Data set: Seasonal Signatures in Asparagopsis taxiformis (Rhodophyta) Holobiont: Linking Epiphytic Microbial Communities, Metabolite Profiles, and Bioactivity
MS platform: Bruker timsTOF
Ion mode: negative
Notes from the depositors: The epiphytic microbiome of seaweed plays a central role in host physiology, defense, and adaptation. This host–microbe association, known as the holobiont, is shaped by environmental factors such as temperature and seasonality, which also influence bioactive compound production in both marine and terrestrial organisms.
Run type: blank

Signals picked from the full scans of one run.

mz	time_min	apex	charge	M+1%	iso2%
319.2313	7.23	8.5e3	1	24	-
235.1342	7.23	2.2e3	-	-	-
227.2021	7.35	1.0e4	1	19	-
299.2594	7.35	2.3e3	-	-	-
114.9341	7.35	1.7e3	-	-	-
485.1576	7.39	2.0e3	-	-	-
339.2005	7.41	3.6e4	1	21	5
653.3021	7.45	1.1e4	1	43	-
225.1866	7.45	8.3e3	-	-	-
337.2061	7.50	1.0e4	-	-	-
449.3276	7.50	1.7e3	-	-	-
118.9519	7.54	3.0e3	-	-	-
213.1864	7.56	5.5e3	-	-	-
184.9684	7.56	2.0e3	-	-	-
328.8811	7.59	1.9e3	-	-	-
473.2829	7.63	3.2e4	1	34	-
381.2324	7.63	4.8e3	-	-	-
321.2113	7.73	7.0e3	-	-	-
297.2441	7.73	2.2e3	-	-	-
286.8912	7.77	3.7e3	-	-	-
180.9265	7.82	2.2e3	-	-	-
263.1657	7.84	4.3e3	-	-	-
233.1552	7.89	5.1e3	-	-	-
313.2755	7.89	4.3e3	-	-	-
239.2020	7.91	1.5e4	-	-	-
253.2176	7.93	2.0e4	1	19	-
392.8566	7.93	2.7e3	-	-	-
205.1600	7.97	3.4e4	1	15	-
352.8635	7.97	4.2e3	-	-	-
227.2020	8.04	1.4e5	1	14	-
241.2177	8.12	1.8e4	1	15	-
250.1446	8.13	3.7e3	-	-	-
641.1762	8.17	1.9e3	-	-	-
246.8986	8.19	4.3e3	-	-	-
429.2141	8.20	2.0e3	-	-	-
353.3065	8.26	4.4e3	-	-	-
575.2051	8.26	2.1e3	-	-	-
443.1421	8.28	2.6e3	-	-	-
205.1601	8.30	2.7e5	1	15	1
535.2125	8.30	3.3e3	-	-	-
295.2649	8.32	6.8e3	1	19	-
253.2178	8.38	2.3e5	1	18	-
345.2834	8.40	1.7e3	-	-	-
433.3327	8.42	3.1e3	-	-	-
241.2177	8.52	1.7e5	1	18	-
469.2395	8.52	5.0e3	1	42	-
511.2524	8.52	2.0e3	-	-	-
367.1683	8.52	1.8e3	-	-	-
119.9471	8.54	1.6e3	-	-	-
343.2680	8.56	3.1e3	-	-	-
353.3066	8.59	3.7e4	1	26	-
351.2908	8.59	3.1e3	-	-	-
134.9733	8.59	2.7e3	-	-	-
156.9551	8.61	1.9e3	-	-	-
429.2477	8.63	8.5e3	-	-	-
327.1797	8.63	2.7e3	-	-	-
433.3328	8.63	2.1e3	-	-	-
447.2571	8.65	1.8e3	-	-	-
341.3064	8.67	4.5e3	-	-	-
484.3062	8.70	1.4e4	-	-	-
279.2334	8.75	3.4e4	1	24	-
306.1999	8.77	1.1e4	-	-	-
489.2690	8.77	4.1e3	-	-	-
307.1960	8.77	3.6e3	-	-	-
487.2055	8.77	2.5e3	-	-	-
267.2335	8.82	4.5e4	1	19	-
351.2909	8.82	2.0e4	1	23	-
283.2649	8.82	1.9e4	1	25	-
534.3033	8.82	9.0e3	-	-	-
481.3332	8.82	4.4e3	-	-	-
341.2702	8.85	4.2e3	-	-	-
430.2500	8.88	3.3e3	-	-	-
672.2937	8.90	4.3e3	1	35	-
114.9343	8.90	1.8e3	-	-	-
488.2572	8.92	1.7e3	-	-	-
467.2311	8.95	7.1e3	1	34	-
521.2200	8.95	2.3e3	-	-	-
369.2811	8.97	4.7e3	1	34	-
116.9726	8.97	2.7e3	-	-	-
295.2260	9.00	1.0e4	-	-	-
323.2212	9.00	9.6e3	-	-	-
465.2247	9.00	5.9e3	1	31	-
658.2781	9.00	5.4e3	1	31	-
373.2035	9.00	3.8e3	-	-	-
517.2897	9.00	2.2e3	-	-	-
255.2333	9.03	2.1e6	1	16	2
585.5288	9.03	4.7e4	1	43	12
337.2364	9.03	6.3e3	-	-	-
313.1921	9.03	5.5e3	-	-	-
729.6268	9.03	4.5e3	-	-	-
561.4387	9.03	4.3e3	-	-	-
663.5049	9.03	4.3e3	-	-	-
379.2076	9.03	3.1e3	-	-	-
305.2494	9.03	2.1e3	-	-	-
313.2947	9.06	2.0e3	-	-	-
411.1695	9.06	1.8e3	-	-	-
313.0793	9.13	8.3e3	-	-	-
165.0412	9.13	3.0e3	-	-	-
332.2917	9.13	1.9e3	-	-	-
476.2761	9.15	4.0e3	-	-	-
640.3038	9.15	3.6e3	1	34	-
556.3013	9.15	1.7e3	-	-	-
367.3585	9.18	4.3e4	1	28	4
686.3090	9.18	4.3e4	1	32	6
700.3246	9.18	2.3e4	1	33	7
676.2798	9.18	4.7e3	1	32	38
516.2883	9.21	7.4e3	-	-	-
496.2824	9.21	3.2e3	-	-	-
349.2361	9.21	1.9e3	-	-	-
281.2490	9.24	2.9e5	1	20	-
611.5439	9.24	7.8e3	1	48	-
917.6198	9.24	2.2e3	-	-	-
411.2594	9.24	2.0e3	-	-	-
475.2533	9.24	2.0e3	-	-	-
953.5973	9.24	1.9e3	-	-	-
978.6442	9.27	2.3e3	-	-	-
963.6263	9.27	2.1e3	-	-	-
470.2610	9.33	2.2e3	-	-	-
269.2489	9.35	1.2e5	1	19	2
599.5448	9.35	4.8e3	1	51	-
977.6417	9.35	3.6e3	-	-	-
447.2383	9.38	3.7e3	1	34	-
407.2658	9.41	1.4e5	1	29	-
467.2871	9.41	3.3e4	1	33	14
443.2425	9.46	7.9e4	1	31	45
456.2743	9.46	3.1e3	-	-	-
626.2723	9.46	2.9e3	-	-	-
453.2713	9.49	4.0e4	1	32	11
409.2653	9.49	1.4e4	1	22	-
397.2762	9.49	1.9e3	-	-	-
307.2649	9.51	4.5e3	-	-	-
471.2730	9.51	1.8e3	-	-	-
239.0602	9.54	3.5e3	-	-	-
313.0794	9.54	2.4e3	-	-	-
297.2798	9.59	3.3e3	-	-	-
720.2952	9.61	2.1e3	-	-	-
328.2862	9.63	1.7e3	-	-	-
659.2815	9.65	1.7e3	-	-	-
242.1768	9.70	2.0e3	-	-	-
406.2876	9.72	3.0e3	-	-	-
311.2964	9.75	5.9e3	-	-	-
295.2649	9.77	2.2e5	1	23	3
625.5601	9.77	6.1e3	1	54	-
369.3018	9.77	3.4e3	-	-	-
563.2493	9.77	2.3e3	-	-	-
415.3222	9.83	3.7e3	-	-	-
435.2972	9.83	2.2e3	-	-	-
675.5207	9.98	2.5e3	1	58	-
221.1548	9.98	1.7e3	-	-	-
283.2647	10.00	1.1e6	1	19	2
613.5604	10.00	3.4e4	1	46	-
757.6567	10.00	5.1e3	-	-	-
351.2521	10.00	5.0e3	-	-	-
341.2234	10.00	4.3e3	-	-	-
661.5056	10.00	2.1e3	-	-	-
523.3433	10.00	1.9e3	-	-	-
747.5283	10.03	1.8e3	-	-	-
678.2777	10.03	1.8e3	-	-	-
761.5456	10.03	1.7e3	-	-	-
686.3089	10.05	6.2e4	1	31	6
700.3245	10.05	2.2e4	1	32	7
720.2951	10.05	6.3e3	1	31	-
328.2860	10.05	3.7e3	-	-	-
710.2658	10.05	2.5e3	-	-	-
640.3033	10.05	1.9e3	-	-	-
837.5730	10.08	7.4e3	1	45	-
813.5279	10.08	5.1e3	1	52	-
332.2952	10.08	2.1e3	-	-	-
395.3897	10.08	1.8e3	-	-	-
823.5576	10.10	7.1e3	1	58	-
391.0216	10.10	2.2e3	-	-	-
309.2803	10.12	3.2e3	-	-	-
777.5508	10.12	1.7e3	-	-	-
815.5276	10.14	2.4e3	-	-	-
626.2712	10.17	4.0e3	-	-	-
442.2655	10.17	2.6e3	-	-	-
112.9858	10.20	3.9e4	-	-	-
668.3184	10.20	7.7e3	1	32	-
682.3339	10.20	3.0e3	-	-	-
536.3820	10.20	2.3e3	-	-	-
577.4475	10.20	2.2e3	-	-	-
451.2937	10.23	1.4e4	-	-	-
732.2953	10.23	2.5e3	-	-	-
405.2866	10.29	8.0e3	-	-	-
441.2633	10.29	7.0e3	-	-	-
341.0050	10.29	2.2e3	-	-	-
654.3029	10.33	5.7e4	1	28	-
162.9827	10.33	2.8e4	-	-	-
326.2705	10.33	7.5e3	1	28	-
534.3030	10.33	7.4e3	-	-	-
182.9890	10.33	5.1e3	-	-	-
452.2949	10.33	4.5e3	-	-	-
832.3241	10.33	4.2e3	1	39	-
465.3076	10.33	3.1e3	-	-	-
818.3091	10.36	3.6e3	-	-	-
736.2888	10.36	2.2e3	-	-	-
344.2807	10.36	1.7e3	-	-	-
216.8333	10.45	2.2e3	-	-	-
353.3431	10.45	1.8e3	-	-	-
220.1470	10.45	1.7e3	-	-	-
